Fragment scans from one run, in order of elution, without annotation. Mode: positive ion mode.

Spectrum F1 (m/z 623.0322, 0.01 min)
393.9714   190
413.9758   98
415.9715   107
455.9878   182
475.9948   169
477.9900   278
540.0061   839
541.0065   88
558.0172   303
623.0317   999

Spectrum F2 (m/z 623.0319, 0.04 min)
331.9544   103
393.9728   136
413.9777   152
415.9733   102
455.9888   125
475.9937   175
477.9906   235
540.0061   785
558.0177   310
623.0331   999

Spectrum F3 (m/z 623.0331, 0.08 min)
331.9551   118
393.9731   203
415.9765   128
455.9877   159
475.9911   162
477.9904   273
540.0068   924
541.0070   120
558.0129   294
623.0335   999

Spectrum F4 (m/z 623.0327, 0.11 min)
331.9568   82
393.9715   213
415.9730   124
455.9896   197
475.9936   201
477.9901   386
540.0053   829
541.0085   109
558.0148   280
623.0323   999

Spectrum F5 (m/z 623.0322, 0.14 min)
331.9540   118
393.9708   135
413.9786   126
415.9726   121
455.9883   145
475.9937   237
477.9874   213
540.0060   853
558.0161   278
623.0327   999

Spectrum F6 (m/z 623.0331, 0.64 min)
393.9701   133
413.9788   151
415.9745   88
455.9886   180
475.9949   187
477.9909   286
540.0067   824
541.0071   140
558.0174   312
623.0316   999

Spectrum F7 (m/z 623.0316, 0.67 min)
331.9561   110
393.9733   159
413.9765   102
455.9859   152
475.9948   193
477.9898   288
540.0056   787
541.0100   110
558.0172   295
623.0323   999

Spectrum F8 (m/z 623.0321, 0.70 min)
351.9585   74
393.9698   145
413.9787   85
455.9882   173
475.9955   155
477.9893   295
540.0061   844
541.0056   83
558.0153   273
623.0306   999

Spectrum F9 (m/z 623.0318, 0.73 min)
393.9722   234
413.9779   119
415.9694   112
455.9885   171
475.9944   231
477.9902   288
540.0043   784
541.0134   123
558.0168   267
623.0312   999

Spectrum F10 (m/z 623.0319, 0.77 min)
331.9538   122
393.9715   224
413.9791   136
415.9747   125
455.9888   150
475.9960   160
477.9897   443
540.0059   939
558.0181   330
623.0325   999

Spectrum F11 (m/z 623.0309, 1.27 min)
393.9704   181
413.9795   140
415.9712   115
455.9882   144
475.9963   216
477.9890   267
540.0069   914
541.0057   103
558.0162   275
623.0322   999

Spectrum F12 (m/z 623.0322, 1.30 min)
331.9532   133
393.9702   171
413.9754   146
415.9732   92
455.9862   141
475.9931   189
477.9889   325
540.0057   794
558.0179   218
623.0329   999

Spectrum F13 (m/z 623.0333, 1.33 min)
393.9744   178
413.9760   126
415.9736   166
455.9875   147
475.9933   132
477.9899   317
540.0062   999
541.0129   98
558.0166   246
623.0328   981

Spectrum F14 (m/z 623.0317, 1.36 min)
331.9525   119
393.9686   174
413.9748   115
415.9720   127
455.9845   135
475.9918   183
477.9906   401
540.0059   887
558.0200   248
623.0341   999

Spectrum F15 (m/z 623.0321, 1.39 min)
393.9731   220
413.9771   117
415.9727   110
455.9857   183
475.9903   150
477.9893   298
540.0057   809
541.0118   101
558.0153   285
623.0312   999

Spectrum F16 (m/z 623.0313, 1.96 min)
331.9538   77
351.9607   76
393.9693   208
415.9741   111
455.9876   121
475.9969   195
477.9900   284
540.0065   855
558.0161   312
623.0327   999

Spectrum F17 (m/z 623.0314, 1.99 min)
331.9552   126
393.9708   211
413.9778   174
415.9720   137
455.9854   181
475.9962   203
477.9907   337
540.0045   911
558.0180   386
623.0314   999

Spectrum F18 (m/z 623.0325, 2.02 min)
331.9546   75
393.9720   198
415.9740   116
455.9889   144
475.9939   157
477.9886   313
540.0062   797
541.0049   101
558.0153   234
623.0330   999

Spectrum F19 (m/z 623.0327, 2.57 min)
331.9535   161
393.9714   161
413.9771   97
455.9880   154
475.9923   218
477.9906   341
540.0054   999
541.0087   106
558.0164   288
623.0326   949

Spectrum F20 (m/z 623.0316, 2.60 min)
351.9616   84
393.9718   136
413.9758   156
415.9731   84
455.9882   187
475.9916   176
477.9903   319
540.0054   749
558.0137   270
623.0320   999

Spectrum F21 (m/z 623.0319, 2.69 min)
331.9563   102
393.9712   173
413.9756   108
455.9887   155
475.9951   178
477.9901   307
540.0068   818
541.0062   86
558.0164   246
623.0320   999

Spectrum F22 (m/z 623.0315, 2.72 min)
393.9725   155
413.9785   106
415.9759   117
455.9888   93
475.9953   216
477.9904   269
540.0057   754
541.0089   107
558.0175   323
623.0328   999

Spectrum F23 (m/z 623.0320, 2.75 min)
289.9425   98
393.9736   200
415.9739   131
455.9897   146
475.9889   172
477.9897   342
540.0068   903
541.0081   124
558.0166   273
623.0325   999

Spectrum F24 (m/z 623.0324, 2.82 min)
331.9536   86
393.9695   183
413.9777   167
455.9859   149
475.9938   251
477.9880   321
540.0066   834
541.0010   93
558.0162   232
623.0325   999

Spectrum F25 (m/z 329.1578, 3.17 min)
119.0717   128
123.0815   89
145.0985   91
149.0585   130
165.0660   999
183.0595   80
195.1032   75
232.9989   87
261.9902   204
278.9924   228

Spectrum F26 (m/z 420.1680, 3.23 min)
123.0424   356
183.1013   660
191.0727   474
219.0656   999
237.1093   252
261.0766   623
262.0891   203
289.0724   517
290.0777   254
318.0759   192

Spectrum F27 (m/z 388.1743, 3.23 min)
109.0280   105
123.0433   127
137.0602   62
183.0623   84
183.1028   999
184.1058   132
187.0610   64
205.0836   186
205.1325   231
255.1208   78

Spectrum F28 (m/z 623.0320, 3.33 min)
365.1238   163
393.9700   113
413.9745   102
455.9845   136
475.9939   162
477.9919   272
540.0065   767
541.0088   89
558.0143   277
623.0316   999

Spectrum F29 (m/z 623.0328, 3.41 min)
331.9599   117
393.9736   141
413.9756   106
455.9875   145
475.9937   226
477.9910   281
540.0074   784
541.0087   106
558.0167   222
623.0333   999

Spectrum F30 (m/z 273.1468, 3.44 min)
101.0626   48
105.0697   54
113.0610   58
123.0819   135
135.1170   47
137.0992   103
165.1290   47
181.0831   58
216.1070   59
273.1469   999

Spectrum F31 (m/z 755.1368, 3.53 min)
197.0210   29
198.0323   75
209.0779   28
283.1097   30
371.0528   111
372.0588   52
389.0645   999
390.0674   280
391.0691   37
407.0781   38

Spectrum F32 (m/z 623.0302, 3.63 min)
351.9641   81
393.9709   173
413.9762   88
455.9859   105
475.9942   152
477.9870   188
540.0047   732
541.0070   161
558.0157   254
623.0318   999

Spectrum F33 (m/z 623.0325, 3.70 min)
393.9720   175
413.9757   127
415.9704   130
455.9875   193
475.9964   214
477.9872   269
540.0061   842
541.0103   135
558.0156   300
623.0322   999

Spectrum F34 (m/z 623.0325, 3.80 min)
331.9527   74
393.9707   181
415.9708   129
455.9901   159
475.9957   178
477.9883   292
540.0051   796
541.0097   87
558.0153   373
623.0327   999

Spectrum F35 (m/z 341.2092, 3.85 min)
109.1017   40
113.0585   51
123.0822   59
133.0639   35
137.0599   93
209.0813   47
309.0017   999
310.0041   115
327.0129   78
341.2104   149

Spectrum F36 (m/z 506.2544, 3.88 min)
99.0445   86
122.0592   149
123.0789   75
148.0398   999
173.1339   70
216.0312   280
218.0478   304
219.0529   170
284.0916   94
506.2548   654

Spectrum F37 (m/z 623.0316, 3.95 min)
351.9580   84
393.9719   157
413.9787   96
455.9907   130
475.9954   179
477.9903   242
540.0045   796
541.0071   85
558.0151   330
623.0323   999

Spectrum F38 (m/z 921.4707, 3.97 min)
197.0773   113
267.1197   108
419.2504   157
420.1862   136
457.2238   146
485.2143   999
486.2170   201
503.2300   524
504.2259   193
921.4752   189

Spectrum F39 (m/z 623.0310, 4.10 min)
137.0578   100
393.9707   167
415.9731   113
455.9882   164
475.9944   276
477.9919   359
540.0052   883
541.0126   121
558.0121   213
623.0298   999

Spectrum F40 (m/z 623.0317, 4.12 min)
393.9693   154
413.9750   185
415.9751   83
455.9906   137
475.9937   185
477.9899   342
540.0060   805
541.0106   83
558.0176   288
623.0307   999

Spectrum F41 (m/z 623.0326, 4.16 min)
393.9747   89
413.9761   109
415.9726   86
455.9880   162
475.9899   164
477.9890   327
540.0040   817
541.0079   73
558.0177   208
623.0321   999

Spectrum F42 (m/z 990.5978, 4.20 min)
338.2078   727
551.3179   536
636.3721   774
637.3720   369
735.4396   999
736.4411   413
820.4907   600
821.4983   369
905.5467   288
990.5938   347

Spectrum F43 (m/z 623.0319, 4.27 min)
331.9559   150
393.9694   145
413.9757   118
415.9716   143
455.9867   165
475.9937   141
477.9902   327
540.0057   893
558.0185   340
623.0323   999

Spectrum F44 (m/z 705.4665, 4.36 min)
140.0711   596
211.1453   427
225.1235   614
239.1396   545
324.1926   999
338.2079   818
434.3478   915
604.4533   484
622.3572   391
689.5081   640

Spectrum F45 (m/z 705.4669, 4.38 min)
140.0704   406
211.1448   403
225.1246   322
239.1398   990
324.1915   612
338.2073   999
434.3501   697
519.4025   234
604.4556   386
689.5068   378

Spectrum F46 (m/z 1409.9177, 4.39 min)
1409.6639   12
1409.9196   999

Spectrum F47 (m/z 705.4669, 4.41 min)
140.0709   291
211.1437   343
239.1396   944
310.2155   199
324.1928   204
338.2079   999
434.3496   573
551.3221   188
604.4567   276
689.5040   304

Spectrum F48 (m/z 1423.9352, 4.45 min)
1423.9341   999

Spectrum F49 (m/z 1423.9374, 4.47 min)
1423.9358   999

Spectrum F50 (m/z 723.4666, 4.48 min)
140.0717   8
239.1391   26
318.3029   7
338.2070   26
339.2073   15
434.3494   18
551.3296   6
689.5092   10
690.5110   8
723.4669   999

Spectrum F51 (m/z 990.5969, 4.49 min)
338.2090   999
489.2720   425
490.2731   351
551.3189   571
636.3724   893
735.4415   877
736.4455   385
820.4930   572
821.4969   323
905.5474   357

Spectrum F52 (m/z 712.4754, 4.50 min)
140.0714   399
211.1443   349
239.1402   910
310.2136   198
338.2086   999
339.2131   199
434.3501   427
604.4536   218
636.3728   196
689.5074   337

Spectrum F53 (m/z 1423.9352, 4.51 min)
565.2725   47
566.2837   15
567.2886   14
585.3032   15
1423.9358   999

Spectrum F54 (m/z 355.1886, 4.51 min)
85.0654   63
95.0868   111
119.0863   78
121.0639   61
125.0588   78
151.0762   61
151.1456   79
209.0812   89
223.0900   69
355.1886   999

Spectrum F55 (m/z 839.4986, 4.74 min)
123.0447   101
137.0571   80
197.0763   90
209.0799   88
223.0929   86
277.1421   85
355.1917   90
521.2980   101
523.2556   101
839.4971   999

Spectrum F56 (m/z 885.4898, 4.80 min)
123.0403   174
183.1118   289
199.1091   438
318.1815   226
346.1768   784
347.1801   267
445.2446   999
446.2491   446
679.3474   343
680.3417   189

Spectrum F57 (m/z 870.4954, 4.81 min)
199.1082   347
318.1812   273
346.1768   999
347.1798   167
360.1925   206
445.2444   999
446.2480   244
539.3198   317
638.3868   760
639.3899   265

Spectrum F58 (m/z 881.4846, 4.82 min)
183.1114   296
199.1079   415
261.1238   244
346.1773   787
360.1874   295
397.2463   171
445.2462   999
446.2475   211
679.3484   372
680.3442   240

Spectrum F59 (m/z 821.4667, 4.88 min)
199.1084   180
201.1241   999
318.1831   112
346.1773   528
397.2461   124
445.2462   578
446.2473   133
539.3193   234
638.3885   313
639.3894   106

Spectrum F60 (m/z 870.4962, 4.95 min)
130.0865   144
199.1086   205
346.1773   999
347.1763   163
397.2473   157
445.2452   535
446.2475   181
539.3217   182
638.3870   445
639.3927   191

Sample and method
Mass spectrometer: impact HD
This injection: run type: blank; method: LC-MS/MS, Bruker impact HD
Title: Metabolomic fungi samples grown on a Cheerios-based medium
